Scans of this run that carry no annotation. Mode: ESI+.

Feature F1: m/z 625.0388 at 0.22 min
(393.9688;49)
(475.9937;44)
(477.9890;59)
(540.0047;167)
(541.0077;53)
(558.0158;57)
(622.0278;999)
(623.0308;326)

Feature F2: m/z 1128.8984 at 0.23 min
(126.0516;97)
(138.0553;252)
(144.0627;55)
(168.0646;313)
(169.0681;51)
(186.0751;347)
(197.0416;54)
(204.0859;999)
(274.0934;110)
(290.0874;85)
(291.1445;66)
(292.1033;88)
(308.0971;76)
(336.1429;90)
(366.1395;562)
(367.1414;88)
(368.1390;59)
(407.1629;77)
(446.0941;59)
(528.1924;95)
(657.2410;51)
(673.2246;158)

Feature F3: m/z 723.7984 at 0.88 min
(121.0272;126)
(126.0531;274)
(138.0535;246)
(144.0642;140)
(167.0336;290)
(168.0661;131)
(179.0340;123)
(186.0736;447)
(197.0450;227)
(199.1061;166)
(204.0844;446)
(217.1173;330)
(256.0759;183)
(274.0896;999)
(276.1035;151)
(292.1017;275)
(366.1364;192)
(495.1899;129)
(555.2427;384)
(556.2463;118)
(573.2509;207)
(603.2897;223)

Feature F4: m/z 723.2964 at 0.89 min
(121.0295;174)
(126.0542;215)
(138.0528;307)
(167.0349;473)
(168.0650;270)
(171.1124;123)
(179.0337;201)
(186.0753;176)
(197.0442;307)
(199.1053;257)
(204.0861;402)
(217.1176;448)
(256.0843;265)
(274.0916;999)
(275.0937;139)
(292.1026;310)
(318.1642;126)
(369.1773;204)
(387.1849;158)
(555.2416;321)
(573.2488;305)
(603.2983;254)

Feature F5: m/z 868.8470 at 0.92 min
(121.0287;151)
(167.0326;221)
(168.0672;105)
(186.0748;127)
(197.0417;199)
(199.1064;137)
(204.0864;300)
(217.1203;128)
(256.0821;92)
(274.0916;999)
(275.0961;138)
(292.1002;385)
(318.1650;95)
(366.1379;87)
(369.1742;116)
(387.1872;113)
(555.2409;199)
(556.2416;117)
(573.2449;321)
(603.3006;135)
(789.3595;215)
(790.3645;87)

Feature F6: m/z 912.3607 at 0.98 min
(121.0266;88)
(126.0501;72)
(167.0324;202)
(168.0668;98)
(179.0327;152)
(186.0754;93)
(197.0450;183)
(204.0879;169)
(215.0547;82)
(217.1197;78)
(232.0835;74)
(256.0800;112)
(274.0912;999)
(275.0945;102)
(292.1021;313)
(495.1735;100)
(624.2654;97)
(642.2734;115)
(660.2829;210)
(661.2823;72)
(876.3901;207)
(877.3983;122)

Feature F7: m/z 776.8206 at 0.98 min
(121.0281;207)
(167.0309;379)
(168.0614;174)
(179.0337;174)
(196.0607;248)
(197.0403;285)
(201.1261;213)
(204.0849;341)
(215.0542;166)
(232.0818;154)
(256.0875;142)
(274.0904;999)
(275.0942;199)
(292.1023;271)
(300.1193;152)
(316.1506;168)
(399.1900;199)
(417.1938;189)
(488.2755;300)
(498.2544;304)
(605.3154;509)
(606.3203;178)

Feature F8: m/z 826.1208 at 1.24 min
(146.0607;65)
(188.0698;336)
(189.0733;51)
(205.0973;160)
(206.1024;44)
(622.0262;999)
(623.0345;203)
(624.0310;52)

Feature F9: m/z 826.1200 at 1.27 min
(146.0585;49)
(159.0873;49)
(188.0275;48)
(188.0690;400)
(189.0392;49)
(189.0705;40)
(204.0811;114)
(205.0965;132)
(206.0988;63)
(540.0050;48)
(622.0288;999)
(623.0259;115)

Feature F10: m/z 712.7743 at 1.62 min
(126.0540;234)
(138.0540;308)
(151.0382;300)
(167.0350;537)
(179.0335;672)
(182.0474;409)
(186.0758;545)
(196.0597;279)
(197.0453;553)
(198.0475;359)
(201.1241;417)
(204.0868;550)
(215.0565;295)
(219.1324;449)
(256.0810;460)
(274.0905;999)
(275.0943;308)
(292.1021;393)
(316.1003;688)
(334.1125;271)
(435.2078;409)
(537.1913;300)

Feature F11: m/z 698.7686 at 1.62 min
(121.0285;206)
(126.0541;142)
(138.0548;143)
(167.0327;213)
(179.0329;143)
(185.0921;123)
(186.0760;129)
(196.0600;104)
(197.0441;331)
(204.0877;303)
(215.0567;163)
(228.1385;120)
(247.1105;216)
(256.0804;177)
(274.0910;999)
(275.0951;140)
(292.1000;288)
(316.1310;208)
(334.1432;163)
(428.2487;117)
(446.2578;131)
(449.2021;178)

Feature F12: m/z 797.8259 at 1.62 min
(126.0528;227)
(138.0540;220)
(144.0632;224)
(167.0320;381)
(168.0643;421)
(179.0327;426)
(186.0759;201)
(196.0568;298)
(197.0426;372)
(204.0857;474)
(205.0905;190)
(256.0783;229)
(274.0917;999)
(275.0940;201)
(292.1035;439)
(316.1013;659)
(334.1176;213)
(399.1873;340)
(488.2770;208)
(516.2618;426)
(605.3098;486)
(606.3126;236)

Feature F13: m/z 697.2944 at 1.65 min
(121.0271;208)
(126.0553;187)
(138.0526;113)
(167.0321;125)
(179.0336;152)
(186.0768;184)
(196.0608;99)
(197.0439;260)
(204.0850;263)
(214.0681;126)
(228.1349;195)
(232.0821;115)
(247.1085;116)
(256.0811;134)
(274.0910;999)
(292.1017;197)
(293.1051;113)
(316.1302;164)
(334.1466;113)
(428.2471;95)
(446.2610;101)
(449.2035;168)

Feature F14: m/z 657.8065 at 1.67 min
(121.0280;301)
(126.0543;502)
(151.0388;196)
(167.0340;335)
(186.0749;501)
(196.0594;179)
(197.0444;307)
(202.1152;204)
(204.0838;221)
(214.0685;166)
(215.1380;836)
(216.1420;194)
(230.1129;231)
(256.0804;260)
(274.0910;999)
(292.1038;221)
(315.1324;196)
(316.1875;196)
(325.1858;349)
(343.1939;165)
(426.2304;220)
(444.2433;661)

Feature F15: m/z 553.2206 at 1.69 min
(104.0521;358)
(116.0698;397)
(121.0282;660)
(126.0543;535)
(138.0560;288)
(144.0659;315)
(151.0400;302)
(167.0342;430)
(179.0334;397)
(185.0922;636)
(186.0748;592)
(196.0590;382)
(197.0440;724)
(203.1027;394)
(204.0840;399)
(214.0706;360)
(247.1103;602)
(274.0919;999)
(292.1032;270)
(316.1323;603)
(334.1387;311)
(449.2069;308)

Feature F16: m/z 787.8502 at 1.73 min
(126.0554;155)
(138.0523;201)
(151.0368;159)
(167.0340;324)
(168.0648;181)
(179.0285;257)
(186.0749;237)
(196.0592;191)
(197.0433;197)
(204.0853;271)
(217.1163;167)
(232.0839;159)
(274.0914;999)
(275.0949;307)
(292.1030;185)
(312.1901;155)
(314.1698;203)
(318.1623;187)
(411.2584;269)
(415.2208;171)
(627.3688;358)
(628.3699;253)

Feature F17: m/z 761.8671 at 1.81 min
(121.0291;152)
(126.0535;446)
(138.0542;191)
(144.0650;200)
(167.0340;282)
(168.0643;119)
(183.1510;109)
(186.0756;416)
(197.0445;282)
(204.0855;380)
(205.0898;130)
(211.1430;215)
(215.0539;179)
(256.0823;187)
(274.0912;999)
(275.0929;136)
(292.1031;268)
(638.3530;109)
(733.4229;139)
(751.4369;284)
(753.4118;170)
(754.4145;125)

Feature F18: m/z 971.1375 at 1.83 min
(106.0641;220)
(160.0422;126)
(174.0542;137)
(192.0469;184)
(211.0712;40)
(350.1163;299)
(351.1184;45)
(622.0288;999)
(623.0305;139)

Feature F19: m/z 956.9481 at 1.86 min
(121.0284;56)
(126.0549;83)
(138.0534;72)
(167.0334;164)
(168.0660;43)
(179.0334;68)
(186.0760;130)
(196.0598;49)
(197.0441;158)
(204.0865;209)
(214.0731;41)
(215.0546;48)
(215.1379;62)
(232.0804;46)
(238.0711;46)
(256.0813;99)
(274.0916;999)
(275.0943;117)
(292.1006;264)
(293.1045;61)
(751.4348;107)
(752.4390;45)

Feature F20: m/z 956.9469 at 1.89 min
(121.0262;50)
(126.0528;65)
(138.0548;106)
(167.0333;157)
(168.0668;51)
(179.0342;54)
(186.0755;143)
(197.0452;110)
(198.0457;53)
(204.0871;340)
(211.1431;48)
(215.0520;61)
(215.1394;56)
(232.0808;49)
(238.0707;49)
(256.0803;111)
(274.0913;999)
(275.0956;162)
(292.1024;275)
(366.1354;56)
(495.1776;57)
(751.4363;106)

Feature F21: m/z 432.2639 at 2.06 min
(99.0430;108)
(102.0918;105)
(115.0369;135)
(123.1155;121)
(136.0744;133)
(159.0641;319)
(176.0918;47)
(187.1073;81)
(216.1228;999)
(217.1264;215)
(242.1381;64)
(279.0951;82)
(430.2406;50)

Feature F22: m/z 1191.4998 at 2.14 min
(126.0201;40)
(337.2526;177)
(462.2666;999)
(463.2663;338)
(464.2698;149)
(480.2760;695)
(481.2791;264)
(482.2812;102)
(498.1953;53)
(498.2866;540)
(499.2867;191)
(514.2795;44)
(516.2980;142)
(1013.5764;102)
(1014.5820;77)
(1031.5874;156)
(1032.5913;68)
(1093.5334;51)
(1111.5503;57)

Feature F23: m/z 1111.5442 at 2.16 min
(126.0208;41)
(337.2513;127)
(338.2540;48)
(462.2662;999)
(463.2678;283)
(464.2661;65)
(480.2765;743)
(481.2803;244)
(482.2791;71)
(498.2858;478)
(499.2894;143)
(516.2949;72)
(1031.5829;59)

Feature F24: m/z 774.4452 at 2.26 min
(126.0213;42)
(208.0632;41)
(227.1421;41)
(319.2408;54)
(337.2516;249)
(338.2551;78)
(462.2666;999)
(463.2690;290)
(464.2672;86)
(480.2761;241)
(481.2794;81)
(498.2867;117)
(499.2888;41)
(516.2970;43)

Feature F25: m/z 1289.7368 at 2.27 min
(337.2518;90)
(462.2662;999)
(463.2677;264)
(464.2656;68)
(480.2761;689)
(481.2788;192)
(482.2817;55)
(498.2878;659)
(499.2896;184)
(500.2869;79)
(516.2971;329)
(517.2989;94)
(538.2767;52)
(1031.5878;403)
(1032.5909;249)
(1033.5957;131)

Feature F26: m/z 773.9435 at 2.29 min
(126.0204;43)
(208.0612;61)
(209.1308;41)
(213.1631;67)
(227.1451;64)
(319.2410;137)
(320.2458;53)
(337.2515;372)
(338.2559;87)
(462.2655;999)
(463.2684;311)
(464.2641;123)
(480.2751;319)
(481.2776;69)
(498.2861;154)
(499.2887;53)
(516.2968;56)

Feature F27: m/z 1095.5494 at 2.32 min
(126.0209;48)
(179.0337;40)
(227.1429;58)
(337.2496;194)
(413.2686;48)
(462.1945;58)
(462.2662;999)
(463.2690;250)
(464.2746;195)
(465.2823;90)
(476.2479;49)
(480.2772;421)
(481.2786;210)
(482.2872;105)
(498.2859;189)
(499.2885;103)
(500.2961;43)
(516.2999;118)
(517.3088;68)
(995.5410;45)
(998.5941;64)
(1015.5934;54)

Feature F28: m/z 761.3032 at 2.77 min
(184.0729;306)
(299.1386;999)
(300.1413;226)
(475.1694;323)
(476.1735;109)

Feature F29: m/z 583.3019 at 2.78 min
(97.0567;60)
(122.0309;60)
(123.1169;66)
(160.8124;60)
(165.0907;144)
(174.0829;63)
(176.1053;90)
(184.0700;93)
(187.1151;60)
(212.9933;60)
(213.1241;60)
(218.1537;999)
(219.1305;96)
(219.1589;219)
(252.0990;63)
(355.1098;65)
(364.2284;139)
(391.2485;65)
(509.2067;63)
(558.0069;100)
(567.2712;85)
(581.3060;83)

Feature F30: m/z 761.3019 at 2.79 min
(184.0730;942)
(185.0730;72)
(241.1286;43)
(287.1398;46)
(299.1379;999)
(300.1398;234)
(301.1506;41)
(475.1703;599)
(476.1737;248)

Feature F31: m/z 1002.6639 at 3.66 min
(86.0964;43)
(104.1059;439)
(105.1115;48)
(184.0734;418)
(459.2473;253)
(460.2547;89)
(478.3277;102)
(496.3396;999)
(497.3426;328)
(498.3489;85)
(510.3536;51)
(518.3220;805)
(519.3235;212)
(520.3298;52)
(991.6760;170)
(992.6777;103)

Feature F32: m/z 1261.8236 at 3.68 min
(104.1068;330)
(184.0723;250)
(459.2474;171)
(460.2475;55)
(496.3383;107)
(497.3442;51)
(518.3221;999)
(519.3246;243)
(520.3241;51)
(761.5937;50)
(991.6588;46)
(1013.6507;347)
(1014.6599;175)
(1015.6507;50)
(1258.9344;51)

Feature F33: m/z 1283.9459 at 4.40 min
(104.1071;99)
(105.1095;47)
(184.0735;999)
(185.0794;83)
(487.2831;87)
(524.3702;400)
(525.3737;128)
(546.3542;197)
(547.3538;53)
(758.5530;45)
(760.5796;268)
(761.5900;162)
(762.5887;46)
(782.5812;46)
(1283.9398;112)

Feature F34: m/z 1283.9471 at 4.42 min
(98.9841;46)
(104.1077;102)
(184.0737;999)
(185.0757;91)
(198.0832;47)
(524.2505;44)
(524.3705;544)
(525.3713;190)
(526.3810;48)
(538.3848;56)
(546.3521;92)
(547.0014;53)
(547.3503;70)
(714.3736;40)
(760.5826;316)
(761.5850;84)
(1283.9540;78)

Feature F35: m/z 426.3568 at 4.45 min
(85.0286;999)
(87.0322;447)
(89.0581;447)
(107.0501;376)
(133.0712;458)
(133.0886;729)
(137.1404;376)
(137.9999;470)
(140.1133;411)
(146.0538;400)
(159.0800;364)
(164.0765;376)
(165.0924;423)
(169.0280;694)
(177.1632;364)
(257.1070;447)
(313.2740;435)
(314.2709;470)
(355.3167;400)
(367.2840;400)
(424.3417;376)
(426.3601;635)

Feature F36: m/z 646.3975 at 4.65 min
(165.0950;58)
(184.0749;61)
(199.0186;237)
(469.3654;999)
(470.3663;376)
(627.3475;71)
(627.3846;46)
(644.0007;42)
(646.3948;79)

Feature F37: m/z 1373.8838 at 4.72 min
(126.0553;58)
(138.0554;66)
(144.0672;93)
(168.0643;98)
(184.0636;48)
(186.0758;359)
(187.0786;86)
(204.0858;540)
(205.0904;82)
(366.1399;999)
(367.1406;223)
(368.1399;75)
(684.6457;46)
(723.5160;50)
(728.5203;45)
(782.5667;149)

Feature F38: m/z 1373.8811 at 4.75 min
(104.1056;43)
(126.0547;108)
(138.0553;79)
(144.0670;57)
(146.9812;44)
(168.0640;96)
(186.0759;386)
(204.0860;999)
(366.1384;736)
(367.1432;179)
(368.1456;47)
(684.6462;71)
(685.6564;43)
(1369.8651;41)

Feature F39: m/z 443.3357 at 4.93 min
(160.0433;54)
(165.0891;83)
(166.1004;62)
(173.1022;60)
(176.1136;58)
(184.0811;54)
(184.8844;76)
(240.1473;54)
(255.9994;52)
(441.3437;56)
(441.3880;56)
(443.3342;999)

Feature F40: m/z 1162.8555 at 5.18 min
(146.9801;395)
(184.0735;280)
(192.0660;87)
(198.0828;76)
(215.1351;66)
(259.8829;74)
(381.1214;66)
(478.3337;77)
(577.5223;149)
(578.5090;79)
(599.5047;336)
(600.4968;130)
(723.4873;306)
(724.4906;217)
(760.5817;77)
(780.5378;77)
(781.5521;160)
(782.5662;999)
(783.4270;85)
(783.5700;493)
(784.5650;198)
(810.6005;74)

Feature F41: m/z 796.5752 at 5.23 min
(81.0739;69)
(86.0974;55)
(146.9813;417)
(164.9937;94)
(184.0732;999)
(188.0114;52)
(455.2444;53)
(599.5056;114)
(613.4709;63)
(613.5230;185)
(614.5240;100)
(614.5871;88)
(621.4866;64)
(624.4903;61)
(643.9933;52)
(723.4560;59)
(724.4975;58)
(737.5173;91)
(749.3335;55)
(749.5125;53)
(782.5645;52)
(796.5717;70)

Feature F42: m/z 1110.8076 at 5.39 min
(146.9810;320)
(164.9901;54)
(184.0739;60)
(467.2529;49)
(577.5183;131)
(578.4568;51)
(578.5182;97)
(599.4976;280)
(600.5092;199)
(601.5090;65)
(721.4726;40)
(723.2408;41)
(723.4899;390)
(724.4942;129)
(725.5054;104)
(780.5527;65)
(782.4125;41)
(782.5667;999)
(783.4800;65)
(783.5684;481)
(784.5769;171)

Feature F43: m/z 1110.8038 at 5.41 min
(146.9814;420)
(164.9919;74)
(184.0715;42)
(185.0766;43)
(577.4557;41)
(577.5181;67)
(599.5010;219)
(600.5004;105)
(601.5008;42)
(721.5013;65)
(723.4915;365)
(724.3477;45)
(724.4946;145)
(725.4907;80)
(755.5547;50)
(780.5595;70)
(782.5656;999)
(782.7867;50)
(783.4501;68)
(783.5717;359)
(784.5722;224)

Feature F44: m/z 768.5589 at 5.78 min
(146.9822;249)
(184.0730;999)
(185.0788;61)
(565.5216;51)
(599.5055;52)
(724.4918;62)
(760.5709;53)
(766.5682;44)
(768.5585;56)

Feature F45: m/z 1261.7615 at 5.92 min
(97.0251;42)
(126.0544;72)
(138.0554;127)
(144.0645;43)
(186.0759;507)
(187.0777;72)
(204.0859;787)
(205.0890;64)
(366.1385;999)
(367.1425;231)
(368.1514;73)
(572.5222;86)
(600.5181;45)
(783.5611;43)
(808.5912;47)
(809.5877;43)

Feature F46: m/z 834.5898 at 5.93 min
(86.0926;66)
(146.9822;227)
(147.9863;66)
(184.0726;999)
(283.0277;68)
(293.2868;63)
(389.2540;61)
(491.2631;65)
(627.5258;63)
(649.5127;255)
(650.5250;153)
(651.4780;61)
(651.5273;155)
(652.5303;160)
(652.6156;127)
(654.6099;77)
(768.5665;75)
(773.5392;71)
(775.5337;110)
(778.5988;92)
(832.5692;150)
(834.5947;213)

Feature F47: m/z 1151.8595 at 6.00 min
(146.9537;66)
(146.9825;226)
(169.0828;66)
(184.0734;999)
(198.0860;54)
(204.0937;57)
(578.5119;67)
(599.4940;95)
(723.4989;113)
(725.5084;54)
(732.5553;89)
(737.5081;67)
(746.5641;52)
(755.5545;107)
(756.5372;80)
(757.5389;72)
(760.5804;141)
(762.6083;54)
(782.5659;341)
(783.5723;182)
(795.2273;52)
(808.5758;93)

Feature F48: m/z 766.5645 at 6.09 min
(146.9814;197)
(184.0726;999)
(185.0760;237)
(186.0787;206)
(279.2669;58)
(585.4879;49)
(707.4921;45)
(710.4863;43)

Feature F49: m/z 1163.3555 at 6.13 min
(86.0965;98)
(146.9822;210)
(184.0726;999)
(599.5089;98)
(627.5322;105)
(723.4016;103)
(723.4926;203)
(724.4985;125)
(754.5257;109)
(754.5370;101)
(758.5837;90)
(760.5821;153)
(761.5842;111)
(780.5475;87)
(781.5184;118)
(781.5656;109)
(782.5678;791)
(783.5744;315)
(784.5786;205)
(786.6043;96)
(808.5728;175)
(809.5930;83)

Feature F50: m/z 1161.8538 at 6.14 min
(146.9802;176)
(184.0724;852)
(199.1006;122)
(597.4913;93)
(599.4963;189)
(625.5154;98)
(657.5110;98)
(695.4484;114)
(723.4935;298)
(724.4974;202)
(754.5370;116)
(756.5439;137)
(760.5841;210)
(782.4302;96)
(782.4919;101)
(782.5640;999)
(783.4156;96)
(783.5715;344)
(784.5596;116)
(786.5896;109)
(808.5829;109)
(810.5937;148)

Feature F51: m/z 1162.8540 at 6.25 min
(86.0891;64)
(146.9813;229)
(164.9925;88)
(184.0733;999)
(560.4825;59)
(577.4940;87)
(577.5251;98)
(599.5005;215)
(600.5128;58)
(721.4807;125)
(723.4945;288)
(755.5358;66)
(760.5760;93)
(761.5849;120)
(780.5546;105)
(782.4959;97)
(782.5644;511)
(783.4646;66)
(783.5755;260)
(784.5466;87)
(786.6100;68)
(808.5818;98)

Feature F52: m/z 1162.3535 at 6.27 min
(86.0986;153)
(146.9810;357)
(184.0730;999)
(186.0773;99)
(571.4738;88)
(599.5025;164)
(600.4898;86)
(601.5180;73)
(603.5457;84)
(723.5004;141)
(724.5001;157)
(754.5311;94)
(755.5524;84)
(756.5342;122)
(760.5881;71)
(761.6113;105)
(780.5588;86)
(781.5631;101)
(782.5615;854)
(783.5751;443)
(784.5700;153)
(804.5465;105)

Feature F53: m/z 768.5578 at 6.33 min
(146.9827;337)
(184.0734;999)
(185.0773;109)
(577.5181;51)
(587.4951;45)
(599.4965;49)
(627.5200;42)
(629.5466;41)

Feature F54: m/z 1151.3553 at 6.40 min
(87.0990;44)
(95.0796;45)
(146.9818;120)
(184.0734;999)
(185.0739;70)
(597.4829;42)
(599.5027;77)
(600.4843;50)
(697.4585;50)
(723.4763;87)
(724.4915;48)
(754.5345;70)
(760.5770;57)
(761.5768;71)
(782.5692;297)
(783.5743;202)
(785.5836;47)

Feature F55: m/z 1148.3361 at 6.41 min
(146.9803;208)
(184.0736;999)
(577.5436;67)
(599.4968;115)
(600.4323;70)
(600.5103;97)
(626.5226;74)
(697.4738;85)
(723.4940;153)
(724.5089;139)
(734.5963;90)
(735.5574;76)
(754.5306;233)
(755.5357;86)
(756.5385;67)
(758.5922;167)
(760.5798;70)
(772.5723;65)
(780.5581;67)
(782.5645;402)
(783.5655;312)
(784.5675;173)

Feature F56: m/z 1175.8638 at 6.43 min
(146.9827;208)
(184.0726;999)
(579.5613;80)
(599.4991;132)
(600.4949;94)
(625.5220;104)
(723.5007;152)
(724.5000;82)
(756.5345;90)
(760.5809;82)
(780.5358;136)
(781.5802;140)
(782.5668;671)
(783.5732;242)
(784.5762;220)
(786.5934;92)
(787.6382;102)
(804.5449;94)
(808.5747;244)
(809.5954;116)
(811.5961;84)
(812.6037;98)

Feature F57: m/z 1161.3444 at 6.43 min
(146.9813;530)
(164.9946;134)
(184.0728;855)
(185.0760;165)
(186.0780;198)
(198.0880;190)
(577.5215;221)
(597.4933;124)
(599.5059;322)
(723.4930;276)
(724.5017;264)
(754.5379;134)
(755.5452;198)
(780.5544;150)
(781.5587;157)
(782.5628;999)
(783.5770;500)
(784.5736;264)
(797.5831;134)
(805.5435;124)
(808.5856;145)
(809.5730;150)

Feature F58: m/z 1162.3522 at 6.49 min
(98.9909;84)
(146.9809;306)
(184.0728;999)
(185.0774;154)
(502.3268;77)
(578.5168;82)
(599.4987;194)
(600.5097;68)
(723.4952;222)
(724.5056;122)
(756.5535;103)
(760.5859;250)
(761.5814;98)
(780.5482;201)
(782.5688;705)
(783.5670;386)
(784.5680;176)
(786.6002;75)
(787.6161;79)
(804.5012;72)
(808.5848;80)
(809.5750;126)

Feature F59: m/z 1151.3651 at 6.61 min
(114.1318;55)
(146.9819;284)
(184.0725;999)
(185.0727;102)
(185.1012;64)
(198.0897;72)
(599.5056;65)
(695.4589;59)
(722.4654;75)
(723.5038;82)
(724.4868;108)
(732.5685;82)
(733.5599;62)
(754.5348;92)
(758.5698;75)
(760.5204;56)
(760.5845;188)
(761.5868;165)
(762.5895;61)
(780.5612;77)
(782.5665;303)
(783.5825;87)

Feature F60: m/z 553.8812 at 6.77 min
(100.0736;67)
(117.0898;69)
(142.9383;98)
(166.0901;84)
(173.1504;127)
(175.1389;58)
(184.0513;81)
(215.1266;63)
(231.1999;58)
(247.2034;63)
(311.2165;98)
(387.2742;71)
(390.2409;81)
(427.2960;92)
(429.2952;63)
(506.3291;65)
(532.3228;73)
(550.6238;92)
(551.6248;88)
(553.8840;999)

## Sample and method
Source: Mus musculus
Instrument: impact
Genotype: ApoE knockout
Material: feces
Study: ApoE-Knockout Mice Hypoxia Antibiotics
